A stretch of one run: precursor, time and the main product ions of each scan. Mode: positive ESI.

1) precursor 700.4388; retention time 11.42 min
140.1066 (3%) | 190.1387 (2%) | 243.2098 (2%) | 264.2336 (2%) | 356.2077 (3%)
360.2309 (2%) | 374.2075 (4%) | 379.1821 (3%) | 396.1936 (46%) | 397.1945 (11%)
398.1893 (18%) | 399.1890 (4%) | 416.2629 (2%) | 440.4456 (2%) | 647.6894 (2%)
682.4354 (2%) | 696.6443 (2%) | 700.4335 (100%)

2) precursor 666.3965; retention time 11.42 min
140.1063 (4%) | 141.1080 (2%) | 149.0987 (2%) | 162.0857 (3%) | 167.0870 (1%)
181.0474 (1%) | 204.1086 (2%) | 279.1988 (1%) | 281.1417 (3%) | 311.3015 (2%)
325.2106 (2%) | 326.2208 (2%) | 330.2455 (2%) | 364.1640 (3%) | 366.1633 (2%)
389.1465 (2%) | 520.1155 (2%) | 527.2858 (2%) | 528.2979 (2%) | 529.2812 (1%)
637.5225 (1%) | 645.4814 (1%) | 647.4064 (1%) | 662.4268 (1%) | 663.3977 (4%)
663.4723 (4%) | 664.4631 (3%) | 664.5242 (2%) | 664.6115 (1%) | 666.3909 (100%)

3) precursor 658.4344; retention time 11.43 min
140.1076 (35%) | 145.1009 (5%) | 150.1242 (4%) | 161.1357 (5%) | 173.1290 (6%)
220.1360 (6%) | 228.1024 (6%) | 228.1408 (11%) | 229.1239 (5%) | 246.1492 (15%)
256.1339 (6%) | 261.2164 (4%) | 267.1187 (5%) | 274.1447 (17%) | 275.1461 (6%)
279.2308 (4%) | 292.1518 (16%) | 293.1584 (6%) | 303.2364 (8%) | 310.1628 (5%)
342.1860 (6%) | 344.1761 (5%) | 355.6915 (6%) | 374.1599 (8%) | 396.1910 (5%)
426.2600 (9%) | 427.2705 (6%) | 486.2823 (16%) | 538.3843 (8%) | 539.3859 (5%)
546.3101 (8%) | 598.4019 (17%) | 599.4111 (11%) | 644.4198 (8%) | 655.4379 (6%)
658.4304 (100%)

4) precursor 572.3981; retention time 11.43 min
123.0888 (3%) | 140.1051 (6%) | 149.1328 (3%) | 153.0795 (2%) | 157.1035 (4%)
161.1311 (3%) | 174.1335 (2%) | 186.1404 (2%) | 202.1275 (4%) | 203.1025 (3%)
215.1516 (2%) | 220.1313 (3%) | 221.1342 (3%) | 230.1133 (3%) | 235.2492 (3%)
247.1358 (7%) | 248.1300 (7%) | 266.1366 (5%) | 288.1180 (9%) | 289.1318 (4%)
310.1673 (3%) | 317.1674 (5%) | 321.2576 (3%) | 348.1426 (6%) | 400.2446 (8%)
401.2508 (3%) | 413.2672 (2%) | 460.2709 (9%) | 477.3706 (3%) | 512.3809 (12%)
513.3655 (3%) | 569.4275 (5%) | 570.3235 (2%) | 570.3787 (3%) | 570.4349 (7%)
572.3929 (100%)

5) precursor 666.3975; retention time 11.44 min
135.1162 (2%) | 140.1084 (5%) | 162.0898 (5%) | 167.1069 (1%) | 204.1623 (1%)
225.0641 (1%) | 272.9254 (1%) | 278.0418 (1%) | 285.2255 (1%) | 286.2327 (1%)
311.2974 (1%) | 324.2189 (1%) | 325.2118 (1%) | 326.2155 (1%) | 344.1899 (1%)
348.1461 (1%) | 364.1650 (5%) | 365.1690 (2%) | 366.1603 (2%) | 367.1654 (1%)
429.0968 (1%) | 527.2893 (3%) | 528.2953 (1%) | 529.2833 (1%) | 646.3978 (1%)
647.3954 (1%) | 648.3970 (1%) | 649.4933 (1%) | 651.9569 (1%) | 663.4213 (2%)
663.4734 (3%) | 663.5322 (1%) | 663.6077 (1%) | 664.4177 (4%) | 664.4865 (1%)
666.3906 (100%)

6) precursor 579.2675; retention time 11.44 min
406.2166 (2%) | 415.2267 (1%) | 420.1775 (2%) | 420.2308 (9%) | 421.2377 (7%)
422.2439 (4%) | 435.2393 (2%) | 448.2632 (2%) | 449.2650 (1%) | 461.2338 (2%)
462.2343 (3%) | 463.1716 (2%) | 475.2500 (3%) | 476.2507 (3%) | 477.1910 (2%)
477.2650 (4%) | 488.2192 (3%) | 489.2203 (3%) | 492.2109 (3%) | 493.2243 (2%)
503.2444 (39%) | 504.2439 (18%) | 505.2442 (4%) | 507.2732 (6%) | 508.2787 (2%)
533.2510 (2%) | 535.2681 (24%) | 536.2747 (7%) | 537.2787 (3%) | 551.2614 (7%)
552.2695 (3%) | 564.2527 (2%) | 576.3968 (2%) | 577.4137 (2%) | 577.5231 (2%)
579.2601 (100%)

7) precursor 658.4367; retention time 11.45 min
102.1131 (3%) | 117.0891 (3%) | 129.0640 (3%) | 140.1075 (37%) | 141.1128 (4%)
150.1237 (3%) | 167.1075 (4%) | 173.1302 (6%) | 200.1381 (4%) | 201.1284 (5%)
228.1411 (5%) | 246.1480 (8%) | 247.1355 (7%) | 256.1329 (8%) | 274.1418 (14%)
285.2228 (3%) | 292.1556 (6%) | 310.1624 (5%) | 314.1378 (4%) | 323.2373 (3%)
342.1727 (3%) | 374.1599 (3%) | 376.1591 (3%) | 396.1841 (3%) | 426.2626 (9%)
434.1984 (3%) | 486.2800 (16%) | 546.3008 (5%) | 547.3026 (5%) | 598.4054 (11%)
600.4218 (4%) | 644.3997 (10%) | 645.4095 (4%) | 655.4512 (4%) | 656.4552 (4%)
658.4301 (100%)

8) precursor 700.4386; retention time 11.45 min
107.0880 (4%) | 141.1180 (4%) | 207.1017 (4%) | 295.0887 (5%) | 307.1799 (4%)
309.1313 (4%) | 311.1480 (5%) | 357.1896 (3%) | 378.1841 (4%) | 391.2899 (4%)
396.1925 (45%) | 396.2480 (3%) | 397.1927 (21%) | 398.1875 (18%) | 413.2828 (3%)
429.2475 (4%) | 445.1184 (8%) | 496.8277 (4%) | 628.4081 (4%) | 697.4377 (6%)
698.4097 (4%) | 698.4512 (4%) | 700.4297 (100%)

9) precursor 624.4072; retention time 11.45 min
137.0640 (1%) | 140.1086 (2%) | 145.9235 (2%) | 149.1071 (2%) | 211.1143 (1%)
219.2123 (2%) | 220.0051 (2%) | 227.0976 (2%) | 233.0941 (2%) | 252.1441 (1%)
311.1676 (2%) | 311.3023 (2%) | 322.1631 (3%) | 323.1562 (2%) | 340.3443 (2%)
341.3564 (2%) | 342.1836 (4%) | 356.1964 (2%) | 378.1841 (3%) | 379.1926 (1%)
391.3105 (2%) | 396.1912 (41%) | 396.2508 (3%) | 397.1963 (10%) | 398.1876 (8%)
399.1894 (4%) | 432.2746 (2%) | 495.4780 (2%) | 550.3627 (2%) | 571.4416 (2%)
621.4457 (3%) | 621.5396 (2%) | 622.3245 (2%) | 622.4203 (5%) | 622.5362 (2%)
624.3999 (100%)

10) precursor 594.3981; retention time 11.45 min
123.0794 (6%) | 140.1072 (100%) | 141.1117 (15%) | 158.1153 (4%) | 185.0930 (3%)
203.0838 (3%) | 217.1149 (4%) | 235.2042 (5%) | 306.2098 (4%) | 324.2164 (8%)
342.1824 (16%) | 343.1870 (4%) | 360.1939 (13%) | 361.2003 (4%) | 362.1886 (5%)
592.4183 (4%) | 594.3906 (9%)

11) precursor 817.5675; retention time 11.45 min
149.0925 (3%) | 212.1241 (3%) | 301.1389 (11%) | 413.2659 (100%) | 414.2698 (23%)
415.2733 (6%) | 425.2582 (4%) | 427.2812 (81%) | 428.2857 (21%) | 429.2331 (9%)
429.2929 (5%) | 431.3497 (16%) | 432.3517 (7%) | 433.3075 (3%) | 533.7462 (3%)
813.5784 (3%) | 814.4807 (3%) | 814.5319 (3%) | 815.5460 (3%)

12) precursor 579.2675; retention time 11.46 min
420.2299 (19%) | 421.2354 (10%) | 422.2408 (3%) | 475.2476 (5%) | 477.2575 (3%)
478.2345 (3%) | 488.2162 (2%) | 492.2131 (5%) | 503.2447 (80%) | 504.2472 (28%)
505.2421 (6%) | 507.2767 (8%) | 508.2798 (3%) | 535.2716 (49%) | 536.2731 (20%)
537.2734 (3%) | 551.2646 (9%) | 552.2673 (3%) | 579.2601 (100%)

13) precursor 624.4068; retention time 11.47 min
91.0573 (3%) | 126.0987 (3%) | 140.1096 (8%) | 147.1203 (3%) | 158.1228 (6%)
172.1358 (3%) | 194.1197 (2%) | 207.1138 (3%) | 233.0780 (4%) | 237.1063 (3%)
260.1079 (4%) | 302.2027 (4%) | 311.2964 (2%) | 340.3383 (2%) | 340.3653 (3%)
364.1723 (4%) | 373.2569 (2%) | 374.2114 (5%) | 378.1761 (2%) | 379.0622 (3%)
396.1898 (44%) | 397.1954 (9%) | 398.1872 (21%) | 399.1910 (6%) | 452.2869 (2%)
551.3823 (3%) | 553.3909 (3%) | 590.4588 (3%) | 620.6124 (2%) | 621.3037 (4%)
621.4255 (4%) | 622.2990 (4%) | 622.3925 (5%) | 622.4486 (3%) | 622.5305 (4%)
624.3994 (100%)

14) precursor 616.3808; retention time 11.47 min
140.1066 (29%) | 141.1099 (8%) | 145.1008 (4%) | 158.1255 (4%) | 161.0470 (5%)
162.0893 (6%) | 163.1118 (6%) | 170.1084 (4%) | 183.1151 (5%) | 211.1077 (7%)
219.1041 (5%) | 285.1492 (4%) | 311.2989 (6%) | 312.2839 (5%) | 323.2656 (6%)
324.2717 (4%) | 362.1933 (4%) | 364.1657 (5%) | 365.1652 (4%) | 365.2861 (4%)
366.1573 (6%) | 366.2865 (7%) | 374.2050 (8%) | 401.2548 (8%) | 403.2663 (4%)
411.2811 (5%) | 429.2466 (7%) | 461.2773 (10%) | 541.3798 (4%) | 603.6174 (4%)
613.3603 (5%) | 613.4370 (9%) | 613.5359 (4%) | 614.3329 (6%) | 614.5317 (5%)
616.3752 (100%)

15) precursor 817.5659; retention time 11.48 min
134.0962 (4%) | 189.0178 (5%) | 207.1252 (6%) | 220.1288 (4%) | 301.1427 (7%)
303.7466 (4%) | 408.2088 (5%) | 413.2673 (100%) | 414.2706 (33%) | 415.2696 (5%)
416.2761 (3%) | 427.2803 (88%) | 428.2842 (43%) | 429.2444 (5%) | 429.2856 (6%)
430.3003 (3%) | 431.2910 (3%) | 431.3474 (8%) | 432.3440 (5%) | 526.3692 (3%)
537.2502 (4%) | 815.5322 (9%) | 817.5572 (11%)

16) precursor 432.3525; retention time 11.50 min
100.0800 (7%) | 107.0881 (7%) | 118.0639 (7%) | 122.0648 (7%) | 129.0539 (6%)
134.0969 (70%) | 135.0978 (6%) | 171.1163 (12%) | 178.1251 (7%) | 194.1171 (100%)
195.1207 (9%) | 400.3204 (8%) | 415.3582 (6%) | 416.1513 (7%) | 417.3661 (11%)
418.3847 (6%) | 429.3700 (16%) | 430.3678 (8%)

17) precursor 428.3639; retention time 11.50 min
105.0709 (6%) | 109.0750 (8%) | 109.0998 (6%) | 134.0955 (12%) | 145.0992 (7%)
147.1168 (6%) | 159.1189 (7%) | 171.1078 (6%) | 175.0742 (6%) | 175.1100 (7%)
185.1356 (6%) | 194.1172 (26%) | 209.1354 (7%) | 213.1587 (6%) | 215.1430 (6%)
252.1869 (5%) | 253.2041 (9%) | 271.1996 (6%) | 301.1324 (8%) | 325.2836 (7%)
329.1726 (7%) | 363.9604 (7%) | 367.3012 (6%) | 391.3481 (9%) | 400.3147 (5%)
409.3500 (12%) | 411.3629 (5%) | 425.2873 (5%) | 426.3479 (8%) | 428.3599 (100%)

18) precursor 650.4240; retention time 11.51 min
396.1929 (50%) | 397.1953 (11%) | 398.1894 (17%) | 399.1908 (3%) | 650.4178 (100%)

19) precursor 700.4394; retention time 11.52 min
378.1799 (2%) | 396.1921 (48%) | 397.1932 (8%) | 398.1892 (13%) | 399.1941 (3%)
700.4317 (100%)

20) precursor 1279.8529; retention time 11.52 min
650.4174 (100%) | 651.4202 (37%) | 652.4137 (37%) | 653.4172 (18%) | 654.4124 (4%)

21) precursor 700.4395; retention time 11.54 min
396.1929 (79%) | 397.1948 (17%) | 398.1897 (22%) | 399.1941 (3%) | 700.4326 (100%)

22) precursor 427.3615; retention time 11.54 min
107.0846 (7%) | 149.1363 (6%) | 155.1808 (6%) | 159.1203 (3%) | 175.1203 (5%)
175.1465 (4%) | 189.1411 (9%) | 199.1508 (4%) | 231.1701 (5%) | 251.1701 (5%)
409.3501 (11%) | 409.4141 (4%) | 427.3567 (100%)

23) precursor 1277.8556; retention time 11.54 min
650.4171 (100%) | 651.4192 (34%) | 652.4149 (31%) | 653.4169 (10%) | 654.4225 (3%)

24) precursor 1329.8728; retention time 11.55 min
630.4442 (3%) | 650.4150 (53%) | 651.4191 (30%) | 652.4164 (28%) | 653.4175 (14%)
654.4141 (7%) | 700.4301 (100%) | 701.4349 (56%) | 702.4302 (49%) | 703.4337 (26%)
704.4396 (6%) | 705.4507 (5%) | 706.4239 (4%)

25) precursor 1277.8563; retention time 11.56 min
650.4173 (100%) | 651.4199 (34%) | 652.4147 (32%) | 653.4169 (10%)

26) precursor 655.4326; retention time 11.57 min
398.1890 (20%) | 399.1924 (5%) | 651.4191 (9%) | 652.4155 (100%) | 653.4179 (54%)

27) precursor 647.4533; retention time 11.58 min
140.1065 (3%) | 322.1535 (4%) | 378.1819 (4%) | 396.1921 (100%) | 397.1947 (20%)
398.1891 (11%) | 576.3815 (4%) | 645.4844 (4%) | 647.4501 (4%)

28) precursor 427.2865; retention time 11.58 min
95.0857 (4%) | 144.0751 (4%) | 149.1324 (3%) | 155.0717 (5%) | 157.1046 (3%)
159.1120 (3%) | 175.1104 (3%) | 189.0906 (3%) | 192.1782 (4%) | 410.3467 (3%)
411.3590 (4%) | 424.3531 (3%) | 425.2723 (5%) | 425.3625 (3%) | 427.2834 (100%)

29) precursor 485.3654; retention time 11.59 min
133.1171 (6%) | 134.0972 (6%) | 213.1507 (7%) | 219.0655 (7%) | 400.3174 (17%)
401.3354 (9%) | 427.2761 (6%) | 441.2936 (8%) | 442.3012 (8%) | 483.3967 (6%)
485.3609 (100%)

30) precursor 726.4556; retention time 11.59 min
129.0685 (7%) | 130.0986 (6%) | 145.1016 (6%) | 200.1600 (5%) | 267.1134 (4%)
285.2824 (7%) | 307.2194 (6%) | 345.1552 (6%) | 378.1799 (6%) | 385.3613 (6%)
396.1916 (57%) | 397.1899 (6%) | 398.1917 (19%) | 686.4590 (5%) | 691.5479 (8%)
722.5183 (8%) | 723.9427 (5%) | 724.6452 (6%) | 726.4488 (100%)

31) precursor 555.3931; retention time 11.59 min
105.0712 (67%) | 124.0259 (78%) | 135.0838 (66%) | 140.1059 (60%) | 149.1326 (94%)
194.1154 (45%) | 221.0506 (67%) | 237.1093 (52%) | 259.2428 (80%) | 358.4153 (75%)
446.2804 (61%) | 459.3665 (66%) | 479.2225 (52%) | 479.3661 (44%) | 481.3593 (100%)
552.6295 (64%) | 553.2841 (85%) | 553.3746 (98%) | 553.4175 (69%)

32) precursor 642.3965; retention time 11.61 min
116.1549 (2%) | 140.1094 (6%) | 141.1151 (1%) | 157.0836 (1%) | 158.1191 (2%)
162.0880 (4%) | 163.0913 (1%) | 177.0954 (1%) | 177.1524 (1%) | 219.2083 (2%)
225.0681 (1%) | 227.0676 (1%) | 227.1705 (2%) | 263.2343 (2%) | 281.1395 (1%)
301.2100 (1%) | 319.2250 (2%) | 350.8317 (2%) | 363.1964 (2%) | 364.1636 (11%)
365.1706 (2%) | 366.1595 (4%) | 374.1993 (1%) | 503.2881 (2%) | 505.2879 (1%)
506.3150 (1%) | 545.4669 (2%) | 579.4459 (2%) | 622.4092 (4%) | 623.4258 (1%)
639.4057 (2%) | 639.5564 (2%) | 640.4203 (3%) | 640.4979 (1%) | 640.5434 (2%)
642.3897 (100%)

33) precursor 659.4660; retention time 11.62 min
135.1232 (11%) | 199.1521 (7%) | 207.1222 (6%) | 223.1440 (10%) | 224.1485 (8%)
243.1335 (7%) | 251.2060 (6%) | 252.1191 (7%) | 269.1513 (13%) | 274.1492 (9%)
292.1486 (7%) | 333.1442 (8%) | 356.1989 (7%) | 375.2019 (9%) | 378.1805 (9%)
381.1356 (7%) | 381.2753 (6%) | 417.2798 (7%) | 463.2763 (8%) | 465.3373 (8%)
547.3347 (12%) | 549.3446 (8%) | 569.4318 (10%) | 579.2234 (9%) | 584.4046 (9%)
594.1398 (8%) | 609.2164 (9%) | 615.4587 (11%) | 656.3317 (9%) | 656.4205 (10%)
656.4604 (9%) | 657.2551 (17%) | 657.4351 (16%) | 657.4996 (13%) | 657.5507 (8%)
659.4598 (100%)

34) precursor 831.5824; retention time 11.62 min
255.0461 (7%) | 301.1452 (9%) | 309.9236 (6%) | 315.1578 (5%) | 413.2678 (36%)
414.2131 (4%) | 414.2754 (24%) | 415.2999 (7%) | 420.3464 (6%) | 425.2245 (4%)
427.2834 (100%) | 428.2893 (31%) | 429.2905 (8%) | 439.2798 (14%) | 440.2798 (6%)
441.2975 (48%) | 442.2998 (18%) | 485.3705 (4%) | 563.4091 (4%) | 725.5079 (8%)
767.4813 (4%) | 828.6810 (10%) | 829.5049 (6%)

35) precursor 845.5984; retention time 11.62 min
140.1031 (6%) | 146.1177 (5%) | 147.8543 (6%) | 315.1590 (7%) | 336.3813 (7%)
342.1732 (4%) | 360.2369 (4%) | 365.1888 (5%) | 427.2831 (100%) | 428.2863 (16%)
439.2850 (13%) | 440.2880 (11%) | 441.2975 (93%) | 442.3013 (29%) | 443.3104 (13%)
485.3622 (5%) | 503.2488 (4%) | 573.4062 (6%) | 842.5762 (6%) | 843.5305 (8%)
843.6517 (6%) | 845.6094 (7%)

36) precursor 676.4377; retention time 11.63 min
140.1069 (5%) | 237.0782 (2%) | 374.2095 (2%) | 378.1810 (3%) | 396.1907 (62%)
397.1956 (13%) | 398.1880 (18%) | 399.1908 (3%) | 617.4066 (4%) | 674.4164 (14%)
674.5200 (2%) | 676.4315 (100%)

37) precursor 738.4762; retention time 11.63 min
112.8858 (6%) | 118.1255 (4%) | 122.0952 (8%) | 134.0617 (6%) | 140.1086 (8%)
144.1081 (6%) | 163.0755 (6%) | 253.0695 (29%) | 266.1471 (6%) | 271.0824 (10%)
272.0869 (6%) | 277.1630 (4%) | 360.2154 (4%) | 383.2039 (11%) | 396.1902 (39%)
397.1906 (5%) | 398.1917 (12%) | 399.1896 (7%) | 469.3139 (6%) | 474.3799 (6%)
495.3244 (9%) | 502.4255 (5%) | 526.8487 (6%) | 559.2360 (4%) | 619.2785 (5%)
678.4442 (47%) | 679.4462 (22%) | 680.4438 (17%) | 681.4448 (14%) | 694.5304 (4%)
717.3205 (4%) | 734.5587 (5%) | 735.3368 (6%) | 736.4756 (7%) | 736.6116 (7%)
738.4674 (100%)

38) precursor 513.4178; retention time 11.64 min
134.0916 (8%) | 143.0238 (5%) | 192.1450 (6%) | 510.3901 (9%) | 510.4497 (9%)
511.2611 (7%) | 511.2956 (4%) | 511.3616 (47%) | 511.4664 (6%) | 513.4129 (100%)

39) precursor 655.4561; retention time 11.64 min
95.0860 (8%) | 107.0836 (11%) | 121.1011 (9%) | 123.0798 (14%) | 132.0910 (6%)
140.1069 (63%) | 141.1115 (7%) | 149.0966 (18%) | 155.1057 (27%) | 158.1163 (55%)
159.1202 (9%) | 172.1327 (67%) | 173.1338 (13%) | 190.1437 (32%) | 191.1517 (7%)
216.1204 (8%) | 286.1577 (6%) | 320.2177 (10%) | 342.1787 (13%) | 356.1950 (32%)
357.1991 (18%) | 358.1963 (15%) | 374.2084 (100%) | 375.2086 (25%) | 376.2070 (50%)
377.2110 (7%) | 392.2189 (20%) | 394.2186 (11%) | 398.1882 (7%) | 579.2170 (7%)
636.4228 (7%) | 637.4313 (9%) | 639.2364 (6%) | 652.4211 (23%) | 653.4196 (17%)
655.4526 (64%)

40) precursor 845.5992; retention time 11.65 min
140.1080 (13%) | 232.1385 (9%) | 245.1640 (12%) | 294.1601 (9%) | 302.1714 (8%)
398.1817 (8%) | 421.3320 (6%) | 427.2821 (62%) | 428.2833 (11%) | 429.2881 (10%)
429.3297 (9%) | 439.2824 (15%) | 441.2968 (100%) | 442.3058 (21%) | 443.2987 (7%)
465.2449 (5%) | 623.8588 (6%) | 649.8606 (6%) | 843.5093 (6%) | 843.5498 (14%)

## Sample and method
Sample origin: Cyanobacteria
Mass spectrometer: maXis
Preparation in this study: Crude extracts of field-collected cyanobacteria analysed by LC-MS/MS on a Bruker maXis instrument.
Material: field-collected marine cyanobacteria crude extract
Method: maXis LC-MS/MS
Dataset: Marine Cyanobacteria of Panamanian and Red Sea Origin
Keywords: cyanobacteria
